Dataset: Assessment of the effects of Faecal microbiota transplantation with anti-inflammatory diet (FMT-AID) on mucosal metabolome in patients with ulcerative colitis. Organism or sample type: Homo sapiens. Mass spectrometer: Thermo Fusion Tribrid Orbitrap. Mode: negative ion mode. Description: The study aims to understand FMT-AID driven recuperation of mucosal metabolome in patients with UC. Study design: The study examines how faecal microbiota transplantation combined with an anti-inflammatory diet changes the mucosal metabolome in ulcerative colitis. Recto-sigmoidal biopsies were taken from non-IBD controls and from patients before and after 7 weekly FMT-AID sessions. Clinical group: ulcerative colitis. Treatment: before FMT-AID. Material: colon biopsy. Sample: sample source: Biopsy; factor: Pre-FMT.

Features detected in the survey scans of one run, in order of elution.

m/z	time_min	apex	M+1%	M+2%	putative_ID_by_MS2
157.0086	0.79	1.5e5	-	-
197.8081	0.82	1.2e7	-	-
195.8111	0.82	1.0e7	-	-
199.8050	0.82	6.0e6	-	-
201.8020	0.82	1.3e6	-	-
160.8420	0.82	7.9e5	-	-
162.8390	0.82	6.9e5	-	-
537.0631	0.82	6.2e5	13	-
193.8157	0.82	6.0e5	-	-
267.0723	0.82	3.7e5	-	-
96.9600	0.82	3.1e5	-	-
318.0597	0.82	3.0e5	-	-
164.8361	0.82	2.3e5	-	-
333.0594	0.82	2.0e5	-	-
201.0349	0.82	1.4e5	-	-
171.0430	0.85	5.2e6	5	35
91.0035	0.85	3.0e6	-	-
80.9746	0.85	2.9e6	-	-
191.0198	0.85	2.4e6	6	2	C6H7O7-
132.9462	0.85	2.2e6	-	-
147.0298	0.85	1.7e6	5	-	C5H7O5-
129.0192	0.85	1.1e6	5	-	C5H5O4-
601.1392	0.85	9.2e5	16	-
105.0192	0.85	8.4e5	-	-	C3H5O4-
181.0718	0.85	7.9e5	-	-
539.1388	0.85	7.1e5	20	30
132.0124	0.85	5.0e5	-	-
229.9895	0.85	2.2e5	-	-
549.1677	0.85	1.6e5	-	-
149.0454	0.85	1.4e5	-	-
425.0809	0.85	1.4e5	-	-
163.0248	0.85	1.4e5	-	-
111.0086	0.85	1.3e5	-	-
209.0303	0.88	1.2e6	7	1	C6H9O8-
308.0989	0.88	9.4e5	13	-	C11H18NO9-
142.9750	0.88	7.5e5	-	-
699.1165	0.88	3.1e5	19	-
291.0125	0.88	1.9e5	-	-
273.0020	0.88	1.9e5	-	-
427.0540	0.88	1.3e5	19	-
194.9466	0.91	1.0e7	0	2
96.9695	0.91	1.0e7	-	-	H2O4P-
259.0226	0.91	4.7e6	7	2
292.9236	0.91	3.9e6	-	-
176.9360	0.91	3.7e6	-	-
356.9995	0.91	3.0e6	7	3	C6H15O13P2-
78.9589	0.91	1.3e6	-	-
307.0074	0.91	9.0e5	6	2	C6H12O12P-
288.9969	0.91	8.5e5	7	2	C6H10O11P-
454.9765	0.91	5.3e5	6	-
406.0758	0.91	4.8e5	-	-	C11H21NO13P-
289.0332	0.91	4.5e5	8	-
390.9005	0.91	3.5e5	-	-
180.8999	0.91	2.6e5	-	-
387.0101	0.91	2.4e5	-	-
266.9678	0.91	2.3e5	-	-
100.9335	0.91	2.2e5	-	-
326.9890	0.91	2.2e5	-	-
115.9206	0.91	2.1e5	-	-
144.9234	0.91	1.9e5	-	-
273.0383	0.91	1.5e5	-	-
341.0046	0.91	1.3e5	-	-
132.9462	0.94	2.6e6	-	-
134.8945	0.94	2.1e6	-	-
178.9516	0.94	1.3e6	-	-
134.9432	0.94	8.6e5	-	-
196.8949	0.94	7.3e5	-	-
296.9784	0.94	6.8e5	4	-	C4H11O11P2-
136.8916	0.94	6.5e5	-	-
96.9601	0.94	5.6e5	-	-
276.9287	0.94	4.9e5	-	-
194.9378	0.94	4.1e5	-	-
229.0120	0.94	3.5e5	6	-
314.9056	0.94	3.3e5	-	-
412.8825	0.94	3.1e5	-	-
160.9410	0.94	2.9e5	-	-
398.0260	0.94	2.5e5	9	-	C8H18NO13P2-
135.8947	0.94	2.4e5	-	-
216.9285	0.94	2.3e5	-	-
259.0139	0.94	1.8e5	-	-
168.9907	0.94	1.8e5	-	-
519.0525	0.94	1.7e5	-	-
394.9550	0.94	1.4e5	-	-
288.9875	0.94	1.2e5	-	-
80.9746	0.97	3.3e6	0	1
116.9513	0.97	1.7e5	-	-
119.0349	0.97	1.3e5	-	-
96.9695	0.99	9.5e6	-	-	H2O4P-
275.0218	0.99	1.6e6	9	-
230.9913	0.99	8.7e5	-	-	C4H8O9P-
274.0254	0.99	3.7e5	-	-
110.9851	0.99	3.3e5	-	-
393.0442	0.99	2.6e5	-	-
252.9733	0.99	1.5e5	-	-
133.0141	1.02	1.6e7	4	1
115.0035	1.02	9.8e5	4	-
146.0458	1.02	9.3e5	-	-
300.0491	1.02	4.4e5	8	-	C8H15NO9P-
177.0405	1.02	3.3e5	-	-
701.1924	1.02	1.8e5	30	24
244.0229	1.02	1.4e5	-	-
257.8793	1.02	1.2e5	-	-
111.0199	1.05	1.2e6	4	-
275.0887	1.05	1.2e6	-	-	C10H15N2O7-
171.0078	1.05	1.1e6	5	35
322.0448	1.05	1.1e6	9	-
199.0013	1.05	1.0e6	-	-	C4H8O7P-
187.0420	1.05	5.7e5	-	-
183.0160	1.05	4.9e5	7	-	C5H3N4O4-
264.9981	1.05	4.8e5	-	-	C5H6N4O7P-
420.0217	1.05	3.9e5	-	-
90.0276	1.05	2.5e5	-	-
203.0673	1.05	2.2e5	-	-
350.1095	1.05	1.9e5	-	-
306.0768	1.05	1.6e5	-	-
148.0437	1.05	1.6e5	-	-
168.0244	1.05	1.4e5	-	-
186.0456	1.05	1.3e5	-	-
151.0260	1.08	3.4e6	5	-
135.0311	1.08	2.5e6	11	-
249.0032	1.08	5.7e5	-	-	C5H6N4O6P-
131.0349	1.08	4.7e5	-	-
128.0352	1.08	2.5e5	-	-
233.0082	1.08	1.6e5	-	-
82.9718	1.11	6.6e5	-	-
243.0624	1.11	3.3e5	-	-
243.8134	1.11	2.0e5	-	-
241.8163	1.11	1.9e5	-	-
279.0391	1.14	3.4e6	10	33
341.0393	1.14	1.4e6	9	2
197.0221	1.14	3.4e5	6	-
325.0445	1.14	2.7e5	9	-
89.0243	1.17	4.0e6	-	-	C3H5O3-
171.0080	1.17	2.3e5	-	-	C5H4ClN4O-
289.0679	1.20	2.5e5	10	-
89.0243	1.23	4.0e6	-	-	C3H5O3-
199.0377	1.26	1.2e6	5	1	C5H12O6P-
297.0148	1.29	2.4e5	-	-
153.8685	1.29	2.2e5	-	-
96.9695	1.35	4.3e6	-	-	H2O4P-
91.0035	1.35	3.0e6	-	-
187.0013	1.35	2.8e5	-	-	C3H8O7P-
155.8656	1.35	1.4e5	-	-
116.9284	1.38	6.3e5	-	-
257.8113	1.38	1.3e5	-	-
259.8083	1.38	1.2e5	-	-
89.0243	1.41	3.4e6	-	-	C3H5O3-
154.9282	1.41	3.8e5	-	-
156.9252	1.41	1.3e5	-	-
96.9695	1.47	3.6e6	-	-	H2O4P-
89.0243	1.49	4.2e6	-	-	C3H5O3-
213.8893	1.49	2.7e5	-	-
215.8864	1.49	1.8e5	-	-
174.0408	1.52	5.5e5	6	-
322.0448	1.55	2.8e5	9	-
80.9746	1.58	1.5e6	-	-
197.8081	1.67	5.7e6	-	-
82.9718	1.67	3.0e5	-	-
193.8157	1.67	2.9e5	-	-
215.8686	1.67	1.4e5	-	-
198.8085	1.67	1.3e5	6	49
195.8112	1.70	4.6e6	-	-
199.8051	1.70	2.7e6	2	22
183.0160	1.70	1.3e5	-	-	C5H3N4O4-
154.8985	1.70	1.3e5	-	-
135.0311	1.73	1.5e6	-	-	C5H3N4O-
167.0211	1.73	6.2e5	5	-
92.9279	1.73	2.1e5	-	-
94.9249	1.73	1.4e5	-	-
131.0349	1.76	4.0e5	6	-
91.0035	1.79	3.5e6	-	-
164.9273	1.79	1.5e5	-	-
205.8397	1.82	5.2e5	2	99
171.0079	1.82	3.2e5	5	33	C5H4ClN4O-
105.0192	1.82	1.4e5	-	-	C3H5O4-
135.0311	1.85	3.1e6	5	-	C5H3N4O-
209.8339	1.85	1.6e5	-	-
128.0352	1.88	4.5e6	6	1	C5H6NO3-
116.9284	1.88	1.1e6	-	-
218.8173	1.88	3.0e5	-	-
220.8144	1.88	2.8e5	-	-
221.8518	1.88	2.7e5	25	103
257.8194	1.91	3.8e5	-	-
255.8223	1.91	3.6e5	-	-
290.8741	1.91	2.3e5	-	-
288.8771	1.91	2.2e5	-	-
185.9940	1.91	2.1e5	5	33
259.8164	1.91	1.3e5	-	-
128.0352	1.94	4.7e6	5	1	C5H6NO3-
191.0198	1.94	6.8e5	7	2	Citric acid, C6H8O7 [M-H]-
202.0721	1.94	1.9e5	8	-
91.0035	1.97	4.4e6	-	-
196.0228	1.97	2.3e5	7	-
160.0615	1.97	2.0e5	6	-	C6H10NO4-
372.1050	2.00	1.4e5	18	-
115.0035	2.03	8.5e5	-	-
117.0192	2.03	6.3e5	-	-
91.0035	2.06	4.7e6	-	-
151.0260	2.06	1.9e6	-	-
89.0243	2.15	1.8e6	-	-
116.9284	2.15	1.1e6	-	-
225.0170	2.15	2.9e5	7	-
182.9911	2.18	1.6e5	7	-
115.0035	2.21	1.4e6	4	1	C4H3O4-
117.0192	2.21	7.9e5	4	-
188.0564	2.23	1.8e5	8	-	N-acetyl-dl-glutamic acid, C7H11NO5 [M-H]-
151.0260	2.29	4.5e6	5	-
159.0662	2.29	2.5e5	8	-
219.0136	2.29	1.6e5	6	-
214.0218	2.29	1.3e5	6	-	C5H4N5O5-
359.0734	2.32	1.2e5	-	-	C13H15N2O10-
91.0035	2.38	4.8e6	-	-
350.1094	2.44	6.2e5	14	-	C13H20NO10-
175.0247	2.44	1.2e5	7	-
91.0035	2.47	4.7e6	-	-
248.0541	2.47	2.4e5	11	-	C10H11NNaO5-
180.0666	2.47	1.5e5	-	-
130.0508	2.50	6.5e5	5	-	C5H8NO3-
89.0243	2.53	1.6e6	-	-	C3H5O3-
112.9854	2.53	7.4e5	-	-
306.0581	2.56	8.5e5	10	2
374.1207	2.56	1.3e5	15	-	C14H20N3O9-
289.0679	2.59	3.8e6	11	2
243.0624	2.59	3.0e6	10	1
302.0454	2.59	1.0e6	12	4
279.0391	2.59	6.0e5	9	30
311.0498	2.59	2.6e5	11	-
91.0035	2.77	5.1e6	-	-
96.9599	2.80	4.4e5	-	-	HO4S-
75.0086	2.86	8.6e5	2	1
105.0192	2.86	2.0e5	4	-	C3H5O4-
116.9284	2.89	1.2e6	-	-
112.9854	2.89	8.5e5	-	-
103.0399	2.94	3.2e5	4	-	C4H7O3-
216.0336	3.03	1.7e5	8	5
112.9855	3.09	8.0e5	-	-
91.0035	3.12	5.0e6	-	-
89.0242	3.12	1.8e6	-	-
282.0845	3.12	2.9e5	11	-	Guanosine, C10H13N5O5 [M-H]-
267.0737	3.15	1.8e6	11	1
335.0611	3.15	1.7e5	11	-
611.1450	3.18	9.0e5	23	7
633.1271	3.18	1.5e5	24	8
91.0035	3.24	5.3e6	-	-
112.9854	3.27	8.8e5	-	-
91.0035	3.30	5.1e6	-	-
116.9284	3.33	1.1e6	-	-
89.0243	3.36	1.8e6	-	-
91.0035	3.39	5.1e6	-	-
235.9262	3.42	5.3e5	5	-
116.9284	3.45	1.1e6	-	-
207.9312	3.45	3.2e5	-	-
91.0035	3.51	5.1e6	-	-
320.0625	3.54	1.4e6	12	2	C11H14NO10-
302.0519	3.54	4.1e5	12	-	C11H12NO9-
91.0035	3.57	5.3e6	-	-
89.0243	3.57	1.8e6	-	-
160.9354	3.57	2.9e5	-	-
342.0444	3.57	2.3e5	-	-	C11H13NNaO10-
91.0035	3.65	5.2e6	-	-
112.9855	3.68	9.3e5	-	-
174.9560	3.68	8.2e5	-	-
429.1265	3.68	1.6e5	17	-
145.0505	3.71	1.4e5	7	-
323.0287	3.74	1.4e5	10	-
312.0951	3.80	4.3e5	11	-
131.0348	3.89	5.8e5	-	-	C5H7O4-
267.0737	3.92	8.0e6	11	1
335.0611	3.92	6.2e5	12	-
535.1545	3.92	2.6e5	23	-	C20H23N8O10-
451.1208	3.92	1.4e5	18	-	C16H23N2O13-
282.0845	3.95	1.7e6	11	1
330.0693	3.95	2.7e5	11	-
303.0504	3.95	2.1e5	11	32
346.0560	3.95	1.8e5	-	-	3'-AMP, C10H14N5O7P [M-H]-
350.0720	3.95	1.8e5	11	-
328.0900	3.95	1.6e5	10	-	C11H14N5O7-
131.0348	3.98	1.6e6	5	1	C5H7O4-
89.0243	4.04	1.6e6	-	-
362.0508	4.04	3.0e5	10	-
117.9285	4.04	1.4e5	-	-
89.0242	4.10	1.7e6	-	-	C3H5O3-
429.1265	4.10	5.6e5	17	-	C16H21N4O10-
341.1455	4.10	1.3e5	12	-
251.0787	4.16	1.4e5	-	-	C10H11N4O4-
587.1259	4.22	3.5e5	-	-
571.1310	4.25	3.3e5	-	-
91.0034	4.28	5.4e6	-	-
392.1200	4.28	2.8e5	15	-	C15H22NO11-
115.9205	4.28	2.5e5	-	-
365.1354	4.28	2.4e5	18	-
130.9440	4.28	1.6e5	-	-
164.0712	4.31	2.8e5	-	-
91.0036	4.34	3.8e6	-	-
89.0242	4.34	1.6e6	-	-	C3H5O3-
91.0045	4.34	1.3e6	-	-
116.9284	4.34	1.1e6	-	-
91.0064	4.34	5.2e5	-	-
91.0004	4.34	5.0e5	-	-
116.9298	4.34	2.3e5	-	-
112.9862	4.34	1.4e5	-	-
548.1035	4.37	6.5e5	20	4
294.0295	4.37	2.7e5	13	-
474.0729	4.37	2.1e5	22	-
350.1095	4.37	1.6e5	-	-	C13H20NO10-
283.0684	4.39	7.4e5	11	-
164.0715	4.39	5.7e5	10	-
232.0591	4.39	3.0e5	9	-	C9H11NO2 [M-H+HCOONa]-
308.9943	4.39	1.7e5	11	-
274.0934	4.42	1.6e5	-	-
437.5826	4.42	1.2e5	28	-
587.1260	4.45	1.2e6	19	4
571.1310	4.45	9.5e5	20	3
445.5801	4.45	1.2e5	30	-
91.0035	4.48	5.5e6	-	-
89.0243	4.48	1.7e6	-	-	C3H5O3-
96.9599	4.51	2.7e5	-	-	HO4S-
207.9312	4.54	2.4e5	4	-
159.0662	4.54	1.8e5	-	-	C7H11O4-
131.0348	4.57	1.5e5	-	-
116.9283	4.60	1.2e6	-	-
112.9854	4.63	1.1e6	-	-
386.1393	4.66	7.6e5	16	-	Sulpiride, C15H23N3O4S [M+HCOO]-
340.1338	4.66	3.3e5	14	-	C15H22N3O4S-
403.1295	4.66	2.6e5	17	-
87.0086	4.66	2.3e5	-	-
376.1105	4.66	2.1e5	15	38
651.0974	4.66	1.5e5	24	5
117.9285	4.66	1.4e5	-	-
158.0822	4.72	6.4e5	7	-
278.1069	4.78	8.8e5	12	5	C11H20NO5S-
572.1151	4.81	1.5e5	21	-	C19H23N7O12P-
331.0971	4.81	1.4e5	17	-	C13H19N2O6S-
91.0035	4.84	5.6e6	-	-
259.1301	4.87	1.3e5	11	-	C11H19N2O5-
218.1034	4.93	2.0e6	10	1
286.0909	4.93	1.7e5	9	-	C10H17NNaO7-
352.1039	4.96	1.2e5	19	-	C16H18NO8-
116.9284	5.05	1.1e6	-	-
253.1195	5.14	1.7e5	-	-
91.0035	5.17	5.4e6	-	-
117.0555	5.22	8.2e5	13	2
183.0662	5.22	1.3e5	-	-	C9H11O4-
329.0814	5.25	3.3e5	-	-
117.0555	5.28	1.9e6	6	1
185.0431	5.28	1.8e5	-	-
382.1006	5.28	1.3e5	15	-	S-N6-succinyladenosine, C14H17N5O8 [M-H]-
145.0505	5.34	3.4e5	7	-
91.0035	5.37	5.2e6	-	-
203.0826	5.40	8.3e5	13	1
271.0702	5.40	7.1e5	12	-	C12H12N2NaO4-
333.0407	5.40	1.7e5	14	-
339.0576	5.40	1.7e5	12	-
91.0035	5.43	5.5e6	-	-
186.0561	5.46	2.3e5	11	-
245.1297	5.46	1.8e5	15	-
227.1402	5.49	1.7e5	15	-
240.9943	5.52	1.7e5	-	-
181.0507	5.58	1.1e6	10	-	C9H9O4-
201.0769	5.58	1.4e5	-	-
116.9285	5.61	1.1e6	-	-
89.0243	5.64	1.5e6	-	-
190.0543	5.64	3.4e5	7	5
392.1201	5.64	2.3e5	17	-	C15H22NO11-
91.0035	5.67	5.5e6	-	-
89.0243	5.73	1.5e6	-	-
190.0510	5.79	1.3e6	11	1	C10H8NO3-
253.0468	5.79	2.9e5	11	-	C10H9N2O6-
112.9855	5.88	1.2e6	-	-
91.0035	5.94	5.8e6	-	-
89.0243	5.94	1.5e6	-	-
116.9284	5.94	1.1e6	-	-
137.0243	5.97	1.2e6	7	-
259.1301	5.99	2.9e5	11	-	C11H19N2O5-
402.1785	5.99	1.8e5	19	-	C19H24N5O5-
215.0826	6.05	1.5e5	14	-
91.0035	6.08	5.6e6	-	-
488.1711	6.11	1.3e5	21	-	C20H30N3O9S-
181.0506	6.17	2.1e6	10	-
249.0382	6.17	1.8e5	-	-
146.9658	6.20	1.6e5	-	-
91.0035	6.23	5.7e6	-	-
178.0509	6.26	1.3e5	-	-	C9H8NO3-
91.0035	6.29	5.7e6	-	-
89.0243	6.29	1.5e6	-	-	C3H5O3-
245.1032	6.32	1.7e5	13	-	C11H17O6-
174.9560	6.38	1.1e6	-	-
221.9469	6.41	2.2e5	-	-
180.9732	6.50	1.2e5	-	-
112.9855	6.53	1.2e6	-	-
242.9436	6.53	2.3e5	-	-
91.0035	6.59	5.7e6	-	-
116.9284	6.62	1.1e6	-	-
91.0035	6.68	5.3e6	-	-
650.7915	6.68	1.3e5	58	-
194.0459	6.71	2.1e6	10	1	C9H9NO4 [M-H]-
188.0928	6.74	2.4e5	9	-
262.0335	6.76	1.2e5	-	-
91.0035	6.85	5.6e6	-	-
259.1301	6.88	6.2e5	13	1
